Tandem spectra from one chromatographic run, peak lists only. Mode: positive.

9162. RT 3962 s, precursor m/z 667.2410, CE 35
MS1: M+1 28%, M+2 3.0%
{199.179, 101};{323.227, 374};{360.175, 132};{379.344, 80};{463.099, 103};{504.669, 404};{505.300, 910};{537.597, 113};{571.855, 97};{592.135, 238};{593.238, 114};{623.174, 108};{624.447, 149};{644.656, 103};{648.433, 1000};{649.412, 547};{650.428, 154};{657.672, 263}.

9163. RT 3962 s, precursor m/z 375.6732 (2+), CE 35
{130.045, 19};{243.163, 513};{244.247, 24};{254.641, 65};{267.685, 17};{277.306, 42};{281.579, 54};{345.216, 18};{366.831, 152};{463.334, 16};{474.292, 24};{490.260, 35};{491.325, 79};{508.251, 1000};{509.271, 72};{604.220, 19};{621.258, 28};{733.277, 46}.

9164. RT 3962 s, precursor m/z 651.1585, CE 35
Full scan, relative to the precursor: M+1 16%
{271.136, 1000};{403.187, 23};{433.172, 41};{475.187, 28};{489.427, 11};{501.370, 15};{519.216, 722};{565.147, 79};{588.424, 12};{632.727, 23};{633.540, 18}.

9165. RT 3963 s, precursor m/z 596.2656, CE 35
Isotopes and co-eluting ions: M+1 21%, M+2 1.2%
{229.022, 81};{257.313, 14};{308.241, 10};{313.140, 51};{318.251, 10};{379.239, 15};{435.287, 312};{454.223, 52};{467.183, 79};{489.216, 85};{503.154, 16};{521.296, 108};{546.411, 23};{552.369, 20};{560.230, 16};{564.301, 1000};{577.608, 37};{578.431, 207}.

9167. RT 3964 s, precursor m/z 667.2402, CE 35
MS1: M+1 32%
{199.100, 55};{287.133, 93};{291.171, 98};{303.232, 49};{308.096, 261};{355.402, 65};{368.020, 67};{455.093, 95};{505.166, 1000};{537.036, 111};{585.233, 195};{591.355, 73};{621.345, 50};{643.756, 66};{648.853, 152};{649.624, 198};{651.512, 42};{658.527, 69}.

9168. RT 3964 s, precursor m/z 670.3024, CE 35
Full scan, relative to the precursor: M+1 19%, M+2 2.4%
{267.140, 83};{294.962, 102};{313.232, 104};{331.240, 134};{363.126, 79};{431.307, 142};{491.227, 1000};{505.322, 171};{509.284, 647};{523.301, 609};{540.653, 85};{541.355, 476};{563.349, 97};{595.367, 493};{620.178, 91};{638.284, 813};{651.794, 123};{652.461, 133}.

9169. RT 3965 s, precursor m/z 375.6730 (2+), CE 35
{130.005, 21};{243.154, 498};{244.229, 34};{254.565, 69};{258.926, 17};{267.640, 18};{277.211, 41};{281.578, 67};{345.299, 25};{366.823, 176};{463.192, 18};{474.197, 29};{490.265, 27};{491.229, 76};{508.237, 1000};{509.306, 76};{621.317, 26};{733.274, 47}.

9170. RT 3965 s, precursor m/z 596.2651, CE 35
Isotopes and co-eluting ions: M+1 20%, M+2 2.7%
{208.006, 24};{210.109, 15};{229.069, 63};{257.131, 16};{267.050, 14};{313.140, 45};{435.295, 302};{454.101, 47};{467.300, 97};{489.259, 103};{520.336, 28};{521.346, 97};{546.216, 12};{552.422, 20};{564.218, 1000};{577.452, 15};{578.430, 143};{587.175, 14}.

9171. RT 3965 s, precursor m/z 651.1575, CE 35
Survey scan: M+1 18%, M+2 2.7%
{271.073, 1000};{403.101, 15};{433.130, 41};{475.147, 42};{519.120, 701};{565.275, 66};{632.533, 34};{633.445, 16}.

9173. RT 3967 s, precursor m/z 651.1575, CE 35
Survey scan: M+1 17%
{271.092, 1000};{313.128, 13};{403.193, 20};{433.133, 32};{475.300, 33};{501.117, 20};{519.231, 678};{565.062, 75};{632.481, 34};{633.370, 21};{641.437, 13}.

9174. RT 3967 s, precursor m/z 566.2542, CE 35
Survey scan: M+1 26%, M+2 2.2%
{176.956, 157};{272.158, 82};{273.153, 95};{275.207, 94};{288.245, 94};{306.091, 817};{307.188, 86};{324.062, 736};{388.228, 151};{401.355, 119};{404.209, 111};{419.217, 188};{437.158, 142};{473.295, 111};{520.281, 78};{548.275, 1000};{549.297, 332};{557.594, 130}.

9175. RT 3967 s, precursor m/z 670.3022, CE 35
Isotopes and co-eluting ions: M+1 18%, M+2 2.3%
{267.019, 83};{295.060, 251};{313.246, 71};{331.254, 90};{431.289, 87};{491.310, 1000};{492.504, 64};{505.375, 145};{509.277, 821};{523.366, 583};{541.158, 490};{563.319, 153};{595.436, 496};{596.428, 42};{620.357, 138};{638.338, 885};{651.791, 56};{652.546, 159}.

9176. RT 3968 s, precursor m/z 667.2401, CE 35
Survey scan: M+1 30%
{303.320, 108};{431.372, 134};{445.405, 95};{505.097, 141};{506.138, 621};{539.163, 95};{561.421, 101};{596.713, 237};{603.622, 107};{607.618, 95};{624.151, 95};{631.369, 95};{632.591, 108};{635.497, 88};{636.424, 95};{649.408, 564};{650.443, 1000};{652.699, 214}.

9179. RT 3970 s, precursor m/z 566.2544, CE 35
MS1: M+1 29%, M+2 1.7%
{176.966, 182};{288.153, 133};{306.067, 1000};{307.121, 104};{324.032, 802};{325.115, 84};{388.418, 59};{401.158, 102};{404.324, 57};{419.192, 162};{434.128, 51};{437.160, 96};{473.186, 92};{491.294, 72};{520.350, 78};{548.309, 876};{549.356, 241};{558.000, 56}.

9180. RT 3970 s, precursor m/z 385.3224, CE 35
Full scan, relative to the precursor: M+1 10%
{176.091, 54};{188.137, 136};{200.193, 20};{202.173, 12};{284.278, 27};{326.354, 1000};{367.261, 14}.

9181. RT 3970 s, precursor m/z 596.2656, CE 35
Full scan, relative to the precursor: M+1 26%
{229.184, 38};{257.132, 22};{321.241, 19};{435.229, 247};{436.385, 274};{467.409, 132};{468.343, 146};{489.343, 43};{490.375, 66};{521.391, 27};{522.473, 57};{535.518, 15};{553.313, 46};{564.220, 260};{565.336, 1000};{578.279, 60};{579.334, 171};{586.614, 15}.

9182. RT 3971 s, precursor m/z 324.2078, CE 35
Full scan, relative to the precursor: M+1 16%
{212.063, 26};{268.138, 1000};{306.160, 19}.

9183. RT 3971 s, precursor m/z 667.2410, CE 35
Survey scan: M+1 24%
{294.245, 121};{363.266, 170};{395.145, 228};{410.502, 177};{467.785, 171};{505.358, 300};{506.211, 158};{521.333, 171};{522.271, 121};{546.625, 241};{580.360, 258};{601.829, 155};{605.666, 196};{626.817, 249};{636.137, 700};{649.324, 1000};{650.450, 712};{659.393, 199}.

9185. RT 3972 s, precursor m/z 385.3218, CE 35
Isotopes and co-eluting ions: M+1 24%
{176.109, 58};{188.155, 133};{200.180, 24};{202.099, 12};{284.277, 24};{326.279, 1000}.

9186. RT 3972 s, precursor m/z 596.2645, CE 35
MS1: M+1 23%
{266.847, 24};{288.941, 18};{435.212, 255};{436.195, 311};{449.294, 20};{467.366, 177};{468.323, 159};{489.296, 39};{490.307, 83};{521.231, 39};{522.304, 75};{553.527, 28};{564.253, 233};{565.222, 1000};{565.871, 18};{578.399, 66};{579.320, 162};{587.857, 26}.

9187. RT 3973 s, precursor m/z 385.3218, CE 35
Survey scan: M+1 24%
{176.079, 64};{177.111, 12};{188.070, 149};{189.006, 31};{200.109, 27};{202.179, 16};{214.195, 11};{285.335, 10};{326.291, 1000};{327.283, 437}.

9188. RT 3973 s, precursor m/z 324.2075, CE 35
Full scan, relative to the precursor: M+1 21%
{212.082, 38};{268.114, 1000};{306.149, 22}.

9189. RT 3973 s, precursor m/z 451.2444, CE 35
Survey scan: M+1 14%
{179.092, 133};{222.824, 177};{273.298, 208};{278.853, 151};{305.181, 490};{318.288, 188};{373.234, 238};{401.336, 362};{405.366, 260};{408.193, 136};{413.479, 183};{416.305, 200};{417.403, 539};{419.320, 1000};{422.750, 144};{432.499, 365};{433.368, 960};{441.962, 199}.

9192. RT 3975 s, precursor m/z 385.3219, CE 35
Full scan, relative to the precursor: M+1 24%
{176.153, 62};{188.094, 152};{189.078, 23};{200.230, 24};{202.180, 13};{284.356, 28};{326.319, 1000};{327.262, 315}.

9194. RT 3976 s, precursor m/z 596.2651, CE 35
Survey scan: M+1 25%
{229.112, 15};{267.196, 33};{435.224, 252};{436.275, 262};{449.214, 47};{450.503, 46};{467.238, 237};{468.299, 215};{489.210, 97};{490.224, 173};{494.756, 16};{521.313, 55};{522.383, 44};{553.475, 21};{564.208, 286};{565.248, 1000};{578.253, 60};{579.372, 141}.

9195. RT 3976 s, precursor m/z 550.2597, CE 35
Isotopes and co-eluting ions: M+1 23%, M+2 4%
{188.991, 142};{243.240, 40};{309.295, 15};{318.158, 14};{372.364, 62};{403.306, 1000};{412.366, 18};{420.022, 16};{421.218, 242};{429.011, 30};{457.150, 56};{475.328, 60};{477.203, 16};{505.252, 17};{531.334, 54};{532.328, 189};{540.258, 33};{541.115, 28}.

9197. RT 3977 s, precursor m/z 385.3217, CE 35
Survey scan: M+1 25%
{176.143, 61};{188.148, 146};{189.111, 19};{200.201, 24};{202.161, 12};{284.329, 23};{326.287, 1000};{327.277, 244}.

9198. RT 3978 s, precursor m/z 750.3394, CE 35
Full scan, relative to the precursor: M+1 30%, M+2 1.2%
{276.127, 21};{379.185, 28};{457.303, 14};{475.448, 58};{508.282, 22};{586.423, 19};{603.372, 1000};{621.249, 149};{732.339, 48}.

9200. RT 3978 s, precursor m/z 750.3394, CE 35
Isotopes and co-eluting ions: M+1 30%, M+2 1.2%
{276.180, 23};{345.241, 13};{362.161, 12};{379.196, 32};{458.251, 14};{475.316, 56};{476.437, 20};{508.198, 32};{586.377, 12};{603.360, 1000};{604.438, 354};{621.283, 183};{622.405, 49};{732.267, 33};{733.340, 34}.

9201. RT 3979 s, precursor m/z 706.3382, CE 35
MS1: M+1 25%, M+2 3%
{202.134, 22};{209.088, 83};{217.151, 66};{235.242, 31};{249.183, 64};{251.209, 34};{346.212, 21};{359.315, 479};{372.986, 35};{385.330, 106};{402.223, 246};{558.482, 29};{559.432, 126};{560.401, 71};{574.189, 22};{577.395, 1000};{625.138, 19};{688.471, 82}.

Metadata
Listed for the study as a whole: Petroselinum crispum, blank sample
Acquired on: LTQ-FT (Thermo Fisher Scientific)
This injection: organism: Petroselinum crispum; tissue: root; treatment: cultivation shelf grown; cultivar: Paramount
Project: LC-MS analysis of parsley
Repository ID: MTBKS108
